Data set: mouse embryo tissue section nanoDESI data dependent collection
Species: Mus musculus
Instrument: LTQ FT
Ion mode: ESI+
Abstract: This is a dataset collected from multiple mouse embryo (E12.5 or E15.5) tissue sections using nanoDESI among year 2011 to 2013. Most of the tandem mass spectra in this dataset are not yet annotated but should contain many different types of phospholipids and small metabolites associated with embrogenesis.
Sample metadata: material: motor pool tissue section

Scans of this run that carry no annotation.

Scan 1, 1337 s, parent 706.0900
strong (>30%): 342.131 386.049 423.348 467.148 580.199 645.214 646.385 647.364
medium (5-30%): 261.225 455.253 521.495 611.424 619.633 659.326 660.305 673.426 686.659 687.616

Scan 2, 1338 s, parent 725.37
strong (>30%): 541.587 567.570 599.237 664.489 665.445 666.308 667.348 678.192 679.547 681.129 693.607 706.586 707.536 708.668 713.916
medium (5-30%): 630.399 651.097 689.030

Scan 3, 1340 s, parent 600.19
strong (>30%): 254.051 317.163 391.044 473.924 525.356 536.158 539.387 541.157 555.394 557.180 567.411 571.583 581.426 582.364 583.581 585.645 587.319 589.860

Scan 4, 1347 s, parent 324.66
strong (>30%): 249.162 265.155 278.263 279.215 292.258 294.238 306.338 307.079
medium (5-30%): 197.119 211.230 213.084 221.251 223.100 254.265 264.053 280.269 296.190 297.333

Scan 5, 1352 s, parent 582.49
strong (>30%): 391.227 553.383 564.615
medium (5-30%): 239.908 262.093 329.734 343.166 405.377 438.687 462.399 463.313 471.510 491.477 492.800 511.379 524.358 539.573 563.310

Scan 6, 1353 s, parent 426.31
strong (>30%): 408.027 409.186
medium (5-30%): 273.020 283.312 332.277 334.045 362.101 376.263 378.111 379.247 380.253 381.178 410.083
weak (<5%): 255.059 304.300 305.852 350.139 352.287

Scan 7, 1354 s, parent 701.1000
strong (>30%): 451.387 641.569 654.922 655.914 669.281 670.273 683.401 684.511
medium (5-30%): 370.964 419.176 554.079 627.118 628.707 640.619 643.421 645.038 648.716 688.346

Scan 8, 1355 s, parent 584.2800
strong (>30%): 301.283 305.174 527.239 565.979
medium (5-30%): 345.162 430.187 442.766 471.213 523.218 525.358 539.717 541.303 551.559 552.498 555.286 557.203 566.697 567.410

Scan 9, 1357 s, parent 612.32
strong (>30%): 305.124 330.254 430.247
medium (5-30%): 356.141 394.321 472.121 551.752 580.530 585.757 593.638 594.566 595.526
weak (<5%): 326.882 453.224 568.770 569.621 579.540 584.023

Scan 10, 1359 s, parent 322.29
strong (>30%): 263.262 289.121 294.133 303.297 304.323
medium (5-30%): 193.241 209.086 233.161 248.276 261.170 264.296 272.209 275.131 276.202 277.259 291.175 293.171 320.727

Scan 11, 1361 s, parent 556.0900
strong (>30%): 527.229
medium (5-30%): 305.185 451.288 528.192 529.201
weak (<5%): 430.310 452.397 465.159 483.480 496.547 499.282 536.449 537.460 538.376 539.468

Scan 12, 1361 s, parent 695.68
strong (>30%): 413.349 553.962 635.434 636.363 637.376 649.460 650.413 676.443 677.337 678.250 686.288
medium (5-30%): 571.370 595.507 622.517 632.490 648.285 656.326 667.003

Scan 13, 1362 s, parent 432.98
strong (>30%): 308.326 373.453 375.241 414.402 415.323 416.385
medium (5-30%): 280.263 292.956 305.086 345.333 367.991 370.180 371.413 372.761 388.187 389.246 391.135 397.346

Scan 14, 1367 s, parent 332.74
strong (>30%): 261.085 294.312
medium (5-30%): 206.155 207.207 208.126 257.207 275.136 287.164 288.097 289.129 290.208 301.209 302.949 305.318 314.115 315.232 316.290
weak (<5%): 201.035

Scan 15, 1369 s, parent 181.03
strong (>30%): 100.896 102.894 123.059 163.022
medium (5-30%): 97.879 121.050 135.118 139.025 162.099 163.972
weak (<5%): 81.067 96.977 99.025 106.931 145.091 149.009 151.117

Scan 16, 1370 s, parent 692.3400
strong (>30%): 631.613 632.606 672.666 673.501 674.602 690.537
medium (5-30%): 307.302 409.229 603.552 617.065 623.377 630.774 633.536 645.468 659.591 661.300 662.470 665.079

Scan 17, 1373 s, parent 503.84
strong (>30%): 443.384 445.247 484.506 485.450 486.490
medium (5-30%): 371.085 403.284 411.225 431.353 442.734 444.258 446.198 457.199 459.362 471.378 473.247 475.427 477.483

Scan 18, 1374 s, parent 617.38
strong (>30%): 557.219 558.274 559.375 571.297 598.364 599.383
medium (5-30%): 305.379 321.243 335.198 469.289 487.277 501.025 544.080 570.240 573.385 587.269 587.932 600.489

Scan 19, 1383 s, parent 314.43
strong (>30%): 172.958 184.220 268.249 269.840 296.361 297.239
medium (5-30%): 135.098 171.090 175.093 183.008 187.212 225.119 266.835 268.957 271.260 281.341 290.201 298.188

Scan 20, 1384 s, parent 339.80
strong (>30%): 157.146 249.952 261.207 262.123 281.054 282.778 307.258 322.272
medium (5-30%): 164.977 166.944 186.148 198.084 265.309 269.161 287.352 294.246 321.052 332.031

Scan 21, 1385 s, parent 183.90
strong (>30%): 104.897 155.122 165.196
medium (5-30%): 80.923 82.961 94.917 99.074 105.983 123.087 127.064 147.027 148.175 156.103 166.189
weak (<5%): 96.997 120.039 128.025 168.115

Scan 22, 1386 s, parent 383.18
strong (>30%): 305.193 321.008 349.024
medium (5-30%): 293.034 324.291 364.255 365.425 366.669
weak (<5%): 323.258 367.270

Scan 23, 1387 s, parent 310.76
strong (>30%): 239.782 253.241 264.204 272.252 292.342
medium (5-30%): 137.059 153.005 205.773 233.297 255.144 265.228 266.887 268.216 275.331 282.331 293.313 294.173 294.971

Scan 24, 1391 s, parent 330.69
strong (>30%): 148.025 204.882 206.054 272.941
medium (5-30%): 261.105 272.219 281.066 284.217 313.229
weak (<5%): 160.098 184.088 251.053 255.090 269.303 285.290 290.929 298.350 314.142

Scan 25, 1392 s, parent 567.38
strong (>30%): 364.978 398.313 425.290 427.311 478.721 479.330 492.460 522.714 525.302 530.386 534.963 545.532 548.273 549.088
medium (5-30%): 324.952 412.777 435.347 537.752

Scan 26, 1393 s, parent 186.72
strong (>30%): 169.034
medium (5-30%): 72.087 83.959 89.049 125.910 130.115 141.062 142.122 145.155 149.963 151.120 154.078 155.128 170.102
weak (<5%): 103.954 122.959 129.120 155.964

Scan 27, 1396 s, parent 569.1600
strong (>30%): 422.064 427.112 444.367 471.496 480.288 508.452 509.284 524.401 538.925 541.270 550.346 551.425 552.450
medium (5-30%): 375.433 423.223 450.240 536.492 556.973

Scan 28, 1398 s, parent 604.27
strong (>30%): 305.172 321.284 499.295 529.179 531.335 545.303 559.315 575.338 585.658 586.661
medium (5-30%): 478.247 513.386 530.162 543.455 557.266 561.214 571.441 576.521

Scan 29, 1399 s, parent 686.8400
strong (>30%): 403.383 627.313 639.541 653.526 655.512 664.510 667.511 668.366 669.330 670.068
medium (5-30%): 433.479 518.449 568.948 612.259 628.222 640.529 662.894 672.668

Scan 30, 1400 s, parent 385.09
strong (>30%): 243.154 324.834 349.124 356.705 366.400 367.312
medium (5-30%): 129.070 324.212 339.418

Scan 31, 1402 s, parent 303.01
strong (>30%): 285.062
medium (5-30%): 212.254 223.747 243.108 250.261 286.159
weak (<5%): 213.050 226.126 232.087 236.204 270.144 288.189

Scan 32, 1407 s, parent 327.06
strong (>30%): 186.108 291.285 294.130 309.203
medium (5-30%): 248.157 249.155 250.995 252.058 253.091 256.057 262.946 263.893 266.032 280.161 283.125 287.333 295.139 310.052

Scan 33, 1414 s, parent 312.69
strong (>30%): 250.186 280.035 294.221
medium (5-30%): 187.110 187.842 222.056 233.209 236.172 237.140 254.157 256.297 266.235 268.241 269.124 273.242 280.753 284.097 295.345

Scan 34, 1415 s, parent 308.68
strong (>30%): 136.995 262.118 280.152
medium (5-30%): 183.113 195.085 234.265 236.178 263.195 279.155 281.230 290.112 291.120
weak (<5%): 190.143 221.216 251.228 252.112 277.253

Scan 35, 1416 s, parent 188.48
strong (>30%): 144.047
medium (5-30%): 83.988 112.141 130.083 131.134 142.169 153.023 156.157 158.909 170.053
weak (<5%): 60.035 79.082 89.019 127.875 146.099 152.169 158.136 160.988

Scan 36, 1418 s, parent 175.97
strong (>30%): 129.016 158.026
medium (5-30%): 59.944 116.125 130.024 157.075
weak (<5%): 69.961 112.003

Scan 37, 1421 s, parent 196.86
strong (>30%): 152.119
medium (5-30%): 160.832 165.126 176.067 179.185
weak (<5%): 68.999 79.033 150.964 153.106 155.130 168.089 169.999 185.096 188.132

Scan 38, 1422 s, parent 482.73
strong (>30%): 443.096 465.271
medium (5-30%): 200.221 201.236 301.286 350.999 391.282 395.362 423.262 425.349 438.268 443.713 446.732 449.393 451.216 454.098 463.512 464.409

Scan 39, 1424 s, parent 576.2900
strong (>30%): 529.638 557.556 558.570
medium (5-30%): 275.250 319.366 403.157 419.226 429.382 435.156 516.278 517.545 519.591 531.320 533.314 544.229 545.150 547.465 559.509

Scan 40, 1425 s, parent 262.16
strong (>30%): 135.939 136.966 203.124 205.177 216.165 231.210 232.098 233.157 234.186 245.259
medium (5-30%): 126.126 192.092 201.003 217.272 218.247 222.241 228.999 235.267

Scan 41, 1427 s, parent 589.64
strong (>30%): 305.103 306.069 307.199 485.369 571.656
medium (5-30%): 432.324 501.468 502.781 529.554 530.460 531.494 543.495 545.463 547.332 557.309 558.346 570.545 572.621

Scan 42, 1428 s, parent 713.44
strong (>30%): 430.252
medium (5-30%): 305.251 310.252 347.249 401.460 405.256 415.212 431.288 602.020 652.144 655.489 667.194 668.197 669.388 690.048 694.475 695.365 696.651

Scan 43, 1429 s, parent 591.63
strong (>30%): 572.555 573.501
medium (5-30%): 305.203 308.306 309.357 449.531 531.344 532.526 533.499 544.371 545.469 546.407 547.317 558.431 559.349 560.511 561.721 574.543

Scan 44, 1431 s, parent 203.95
strong (>30%): 116.102 129.984 134.978 145.048 158.108 171.042 176.018 185.013 186.123 191.207
medium (5-30%): 115.121 143.181 157.037 158.978 172.214 175.139 177.012 186.995

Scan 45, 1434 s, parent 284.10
strong (>30%): 158.163 205.036 209.156 236.975 251.006 253.127 255.075
medium (5-30%): 98.021 126.051 159.118 205.968 207.150 223.116 238.051 254.149 256.023 265.176
weak (<5%): 266.231

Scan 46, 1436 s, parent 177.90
strong (>30%): 89.035 149.051
medium (5-30%): 95.017 107.023 121.066 122.067 131.083 147.966 157.122 158.984 160.076 161.208
weak (<5%): 68.988 96.908 109.046 118.034 129.127 163.094

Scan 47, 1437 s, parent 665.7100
strong (>30%): 414.507 608.213 635.872 647.170 648.237
medium (5-30%): 305.204 350.224 386.261 397.203 413.154 415.652 440.056 592.388 632.811 633.689 636.573 644.582 649.436

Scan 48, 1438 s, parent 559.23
strong (>30%): 320.272 387.272 512.291 530.239
medium (5-30%): 305.145 321.224 388.348 433.268 434.265 484.240 486.230 487.393 513.279 531.310 532.323 540.356 541.371 557.524

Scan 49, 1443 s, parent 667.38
strong (>30%): 300.175 303.978 305.264 384.165 385.228 484.706 526.281 609.606 612.212 635.693 648.825 649.469 650.284
medium (5-30%): 309.184 319.867 520.695 592.458 607.682

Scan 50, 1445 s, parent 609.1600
strong (>30%): 326.151 327.107 465.707 549.474 563.152 577.411 590.519 591.620
medium (5-30%): 331.326 335.083 395.944 422.033 550.607 573.887 575.860 578.652 592.480 602.148

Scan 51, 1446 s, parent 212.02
strong (>30%): 104.906 140.070 177.185 183.176 193.120 194.214 197.964
medium (5-30%): 97.887 110.961 123.008 135.020 138.041 153.043 156.170 159.050 175.180 175.892 207.883

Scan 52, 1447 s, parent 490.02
strong (>30%): 305.211 306.285 307.189 308.216
medium (5-30%): 301.686 347.934 349.306 401.319 410.710 429.150 431.493 443.122 449.709 457.418 471.570 472.469 473.404 480.264

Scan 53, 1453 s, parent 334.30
strong (>30%): 294.283
medium (5-30%): 261.201 295.154 295.870 305.115
weak (<5%): 262.196 277.078 317.305

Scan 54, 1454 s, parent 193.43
strong (>30%): 119.024 165.879 175.124 176.173
medium (5-30%): 104.903 109.058 113.948 121.032 122.991 126.949 131.024 139.118 140.991 153.093 154.066 177.067 177.928 178.940

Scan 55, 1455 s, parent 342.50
strong (>30%): 283.272 297.353 324.245 327.268
medium (5-30%): 114.070 121.982 160.070 182.958 185.229 194.233 204.169 206.837 211.004 212.826 266.251 292.272 310.279 328.070

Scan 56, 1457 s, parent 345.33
strong (>30%): 241.093 266.928 327.230
medium (5-30%): 185.072 192.804 219.138 225.194 247.113 255.180 271.220 273.792 283.195 295.018 312.182 324.273 326.138 328.109 336.202

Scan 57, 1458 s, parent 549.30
strong (>30%): 459.153 489.292 490.488 503.419 530.515 531.418 532.484 533.407
medium (5-30%): 266.185 267.217 305.089 321.231 389.154 487.320 491.529 505.345 509.611 517.570

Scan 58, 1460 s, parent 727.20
strong (>30%): 653.235 699.320
medium (5-30%): 305.145 308.185 373.260 430.216 433.352 477.380 509.239 555.316 563.227 607.245 609.391 623.215 655.309 700.284 708.530 709.570

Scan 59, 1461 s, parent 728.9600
strong (>30%): 653.289 699.326 700.297
medium (5-30%): 305.253 373.298 430.187 509.251 609.336 623.345 624.272 637.285 654.267 655.370 669.444 701.358 709.552 710.599 711.764

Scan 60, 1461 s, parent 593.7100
strong (>30%): 574.556 575.485
medium (5-30%): 342.247 467.228 492.386 518.301 533.324 534.390 545.543 546.344 547.327 548.306 549.368 560.446 561.476 564.445 565.382 576.759
